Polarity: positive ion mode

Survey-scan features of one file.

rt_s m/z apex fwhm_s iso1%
1074 102.097 1.2e1 4 -
1075 148.476 1.2e1 11 -
1075 127.972 1.9e1 5 -
1075 131.981 1.5e1 6 -
1075 117.972 1.3e1 3 -
1075 122.969 1.2e1 7 -
1076 109.026 2.1e1 8 -
1076 158.015 2.1e1 4 -
1076 125.475 1.1e1 9 -
1076 144.990 3.8e1 8 -
1076 126.961 1.5e1 3 -
1076 185.926 1.4e1 9 -
1076 148.971 8.8e0 3 -
1077 110.524 4.0e1 15 -
1077 100.012 8.1e0 6 -
1077 511.731 5.2e0 4 -
1077 137.991 3.2e1 5 -
1077 318.952 1.3e1 6 -
1077 161.467 7.1e0 6 -
1078 256.900 3.4e1 11 -
1078 121.964 1.5e1 2 -
1078 206.937 5.3e0 6 -
1078 136.462 1.0e1 5 -
1078 261.880 7.5e0 5 -
1079 262.865 2.9e1 8 -
1079 156.975 2.4e1 7 -
1079 153.010 2.4e1 4 -
1079 127.460 1.8e1 12 -
1079 170.991 7.1e0 4 -
1079 135.954 6.1e0 3 -
1080 123.964 5.1e0 6 -
1080 597.660 1.6e1 7 -
1080 454.790 1.3e1 3 -
1080 248.873 1.1e1 4 -
1081 102.096 1.4e1 4 -
1081 480.733 3.9e1 5 -
1081 217.871 1.7e1 9 -
1081 359.816 8.1e0 3 -
1081 370.819 5.5e0 5 -
1082 238.385 1.9e1 8 -
1082 185.001 1.8e1 7 -
1082 257.906 1.1e1 10 -
1082 278.906 9.4e0 3 -
1082 100.015 6.1e0 16 -
1082 218.878 1.9e1 6 -
1082 291.883 1.6e1 4 -
1082 105.966 1.4e1 4 -
1082 410.801 1.4e1 7 -
1083 115.972 4.1e1 13 -
1083 263.871 3.9e1 4 -
1083 361.811 2.0e1 4 -
1083 126.973 1.9e1 3 -
1083 352.802 5.1e0 4 -
1084 109.026 1.4e1 5 -
1084 147.478 4.1e0 5 -
1084 183.991 2.5e1 5 -
1084 314.853 4.1e0 4 -
1085 244.879 2.9e1 5 -
1085 131.936 2.1e1 7 -
1085 552.675 1.6e1 7 -
1085 108.969 1.0e1 5 -
1085 138.979 9.4e0 3 -
1086 361.791 1.1e1 5 -
1086 250.890 4.1e0 6 -
1086 263.878 3.4e1 3 -
1086 202.021 1.2e1 6 -
1086 404.831 7.4e0 7 -
1087 318.799 3.2e1 5 -
1087 451.787 1.4e1 7 -
1087 270.891 1.3e1 4 -
1087 234.953 1.3e1 2 -
1087 110.964 8.1e0 4 -
1087 218.868 1.3e1 3 -
1087 129.959 1.1e1 4 -
1088 235.878 1.2e1 3 -
1088 509.730 2.2e1 6 -
1088 238.378 1.9e1 6 -
1088 125.964 1.2e1 2 -
1089 126.979 1.9e1 5 -
1089 247.872 2.6e1 7 -
1089 102.097 1.7e1 23 -
1089 138.997 1.4e1 5 -
1089 103.963 7.1e0 4 -
1089 109.976 4.1e0 5 -
1090 671.650 7.1e0 3 -
1090 213.898 9.1e0 5 -
1090 153.003 6.1e0 3 -
1091 464.726 1.1e1 8 -
1091 145.961 2.2e1 8 -
1091 131.980 1.6e1 7 -
1092 117.944 1.8e1 3 -
1092 137.969 1.1e1 6 -
1092 263.873 3.5e1 4 -
1092 140.959 1.7e1 7 -
1092 293.862 1.4e1 4 -
1092 113.917 4.1e0 5 -
1094 193.931 2.2e1 4 -
1094 105.970 1.0e1 4 -
1094 101.512 4.1e0 6 -
1094 195.926 8.1e0 4 -
1095 532.835 4.1e0 3 -
1095 241.891 1.7e1 6 -
1096 241.896 2.1e1 11 -
1096 100.935 9.1e0 4 -
1096 112.020 8.2e0 2 -
1097 115.972 2.0e1 5 -
1097 291.864 1.0e1 3 -
1097 109.972 3.0e0 5 -
1097 146.942 1.0e1 5 -
1097 131.941 9.1e0 4 -
1097 110.522 5.9e0 4 -
1098 107.958 6.1e0 9 -
1098 453.796 2.3e1 5 -
1098 193.925 1.6e1 3 -
1098 262.874 1.2e1 4 -
1098 129.965 7.1e0 5 -
1098 362.808 5.1e0 3 -
1099 114.970 3.8e1 4 -
1099 112.024 1.1e1 3 -
1099 195.919 8.1e0 4 -
1099 201.016 2.7e1 4 -
1099 363.809 2.4e1 6 -
1099 102.955 4.1e0 7 -
1102 115.975 2.5e1 4 -
1102 163.948 1.3e1 4 -
1102 145.963 2.4e1 3 -
1102 103.957 7.1e0 3 -
1102 108.968 6.3e0 4 -
1102 141.869 4.6e0 4 -
1103 140.968 1.6e1 5 -
1103 100.932 9.1e0 4 -
1103 262.866 1.1e1 6 -
1103 414.770 9.1e0 4 -
1104 145.932 1.9e1 4 -
1104 265.860 4.1e0 3 -
1105 182.991 3.5e1 4 -
1105 481.713 4.8e0 4 -
1105 118.945 2.6e1 4 -
1105 304.903 1.1e1 4 -
1105 421.829 3.0e0 3 -
1106 114.970 2.7e1 6 -
1106 193.930 1.7e1 4 -
1106 420.780 7.1e0 3 -
1106 291.858 7.1e0 3 -
1107 201.017 2.0e1 4 -
1107 131.939 8.5e0 4 -
1108 512.818 5.1e0 6 -
1109 115.972 1.7e1 5 -
1110 154.970 1.2e1 4 -
1110 118.949 4.4e1 8 -
1110 408.804 2.1e1 4 -
1110 108.962 4.1e0 5 -
1111 102.096 1.7e1 9 -
1112 107.954 1.1e1 5 -
1112 258.899 3.8e1 4 -
1112 159.974 3.0e1 7 -
1112 111.973 1.5e1 5 -
1112 126.975 8.1e0 11 -
1113 241.895 9.1e0 4 -
1113 131.932 5.9e0 8 -
1113 408.800 1.6e1 6 -
1113 184.995 9.4e0 7 -
1113 300.901 5.1e0 4 -
1114 291.878 8.1e0 4 -
1114 128.958 3.5e1 7 -
1114 135.951 2.6e1 8 -
1114 263.874 2.5e1 12 -
1114 160.995 1.5e1 9 -
1115 276.908 9.9e0 4 -
1115 258.893 3.8e1 4 -
1115 112.959 5.1e0 3 -
1116 139.970 4.1e1 9 -
1116 334.888 4.1e0 2 -
1116 117.942 3.0e1 7 -
1116 262.868 1.0e1 4 -
1117 275.912 5.1e0 4 -
1118 304.886 9.1e0 4 -
1118 128.035 5.1e0 3 -
1118 293.851 5.1e0 3 -
1118 217.864 4.1e0 4 -
1118 135.954 2.5e1 6 -
1118 261.867 5.1e0 7 -
1119 107.080 4.1e0 3 -
1120 130.974 3.0e1 12 -
1120 100.936 1.7e1 6 -
1121 186.963 1.6e1 5 -
1121 140.997 6.1e0 3 -
1121 149.959 8.1e0 9 -
1121 128.041 6.1e0 4 -
1122 137.970 1.0e1 6 -
1122 235.881 8.1e0 5 -
1122 453.787 7.1e0 5 -
1123 114.970 1.8e1 6 -
1123 135.952 3.1e1 3 -
1124 146.945 1.7e1 4 -
1124 117.941 3.6e1 11 -
1124 163.942 1.1e1 4 -
1125 142.969 3.3e1 5 -
1125 100.939 1.9e1 7 -
1126 246.877 2.3e1 10 -
